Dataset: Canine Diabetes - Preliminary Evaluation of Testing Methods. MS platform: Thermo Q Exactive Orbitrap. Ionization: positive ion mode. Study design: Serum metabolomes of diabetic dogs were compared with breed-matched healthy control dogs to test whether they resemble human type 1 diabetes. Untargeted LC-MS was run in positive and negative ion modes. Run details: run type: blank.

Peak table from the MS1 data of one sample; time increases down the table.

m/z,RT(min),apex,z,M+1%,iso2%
357.2602,13.10,2.3e5,1,23,-
335.2780,13.10,2.1e5,1,24,-
110.9912,13.11,1.5e5,-,-,-
213.1843,13.11,1.4e5,-,-,-
217.1218,13.12,1.3e5,-,-,-
91.0083,13.13,2.2e5,-,-,-
102.0096,13.13,7.3e4,-,-,-
84.0576,13.13,7.2e4,-,-,-
295.1896,13.14,3.6e5,1,25,-
197.1532,13.14,2.3e5,-,-,-
317.1713,13.14,6.6e4,-,-,-
292.2559,13.14,6.1e4,-,-,-
313.2341,13.14,3.5e5,1,19,-
484.3837,13.15,1.2e5,1,27,-
291.2522,13.15,3.0e5,-,-,-
110.9888,13.17,2.1e5,-,-,-
91.0084,13.17,2.4e5,-,-,-
88.5088,13.17,8.6e4,-,-,-
431.7557,13.17,6.3e4,-,-,-
92.0062,13.18,7.7e4,-,-,-
134.0317,13.18,6.0e4,-,-,-
117.0278,13.18,7.1e4,-,-,-
172.9904,13.18,6.1e4,-,-,-
111.0512,13.19,2.0e5,-,-,-
102.0608,13.19,8.9e4,-,-,-
112.0491,13.19,8.4e4,-,-,-
102.0652,13.19,7.5e4,-,-,-
440.3574,13.19,2.0e5,-,-,-
253.1791,13.21,6.6e4,-,-,-
269.2082,13.21,1.5e5,1,9,-
111.9856,13.21,8.2e4,-,-,-
88.5089,13.21,8.1e4,-,-,-
199.1688,13.22,4.0e5,1,13,-
247.2259,13.22,1.2e5,-,-,-
88.5088,13.22,9.0e4,-,-,-
352.2885,13.23,6.3e4,-,-,-
496.3391,13.23,8.0e4,-,-,-
84.0576,13.23,7.9e4,-,-,-
417.1673,13.23,6.5e4,-,-,-
115.0752,13.24,8.0e4,-,-,-
110.8971,13.24,6.7e4,-,-,-
110.9877,13.24,1.8e5,-,-,-
401.2869,13.24,8.3e4,-,-,-
396.3310,13.24,2.6e5,1,22,-
102.0094,13.24,7.6e4,-,-,-
88.5089,13.25,1.0e5,-,-,-
176.9526,13.25,6.1e4,-,-,-
111.1421,13.26,7.8e4,-,-,-
91.0082,13.26,2.2e5,-,-,-
91.0055,13.26,9.8e4,-,-,-
92.0064,13.27,8.9e4,-,-,-
315.2526,13.27,6.0e4,-,-,-
110.9912,13.27,1.6e5,-,-,-
297.2419,13.27,6.1e4,-,-,-
225.1844,13.27,7.4e4,-,-,-
255.2310,13.28,1.1e5,-,-,-
112.0488,13.28,9.6e4,-,-,-
267.1713,13.28,6.8e4,-,-,-
259.1899,13.28,9.1e4,-,-,-
111.0510,13.28,2.3e5,-,-,-
357.2602,13.29,1.3e5,1,22,-
84.0576,13.29,6.7e4,-,-,-
352.3060,13.30,3.1e5,1,19,-
335.2781,13.30,1.3e5,1,21,-
84.0576,13.30,6.2e4,-,-,-
116.5240,13.31,2.8e5,-,-,-
424.7759,13.31,8.6e4,-,-,-
92.0063,13.31,8.5e4,-,-,-
91.0082,13.31,2.4e5,-,-,-
92.5032,13.31,2.0e5,-,-,-
102.0062,13.31,8.0e4,-,-,-
102.0548,13.31,6.4e4,-,-,-
110.9892,13.32,2.2e5,-,-,-
111.9863,13.32,8.6e4,-,-,-
303.3080,13.32,1.4e5,-,-,-
70.0125,13.33,1.3e5,-,-,-
70.9910,13.33,1.4e5,-,-,-
108.0228,13.33,1.9e5,-,-,-
90.0085,13.33,9.1e4,-,-,-
92.0061,13.33,7.2e4,-,-,-
311.1255,13.34,1.0e5,-,-,-
411.7658,13.34,9.3e4,-,-,-
102.0656,13.34,7.5e4,-,-,-
84.0576,13.34,6.8e4,-,-,-
221.1165,13.34,9.7e4,-,-,-
102.0622,13.34,7.5e4,-,-,-
313.2342,13.34,2.3e5,1,22,-
308.2786,13.35,2.9e5,1,21,-
291.2520,13.35,1.8e5,-,-,-
352.2892,13.35,6.8e4,-,-,-
267.1712,13.36,4.2e5,1,14,-
398.7609,13.36,1.1e5,-,-,-
92.0063,13.36,7.9e4,-,-,-
530.3233,13.36,8.6e4,-,-,-
88.5089,13.36,9.4e4,-,-,-
410.7608,13.37,3.6e5,-,-,-
91.0083,13.37,2.6e5,-,-,-
119.0134,13.37,1.7e5,-,-,-
440.3573,13.38,6.2e4,-,-,-
181.9879,13.38,3.8e5,-,-,-
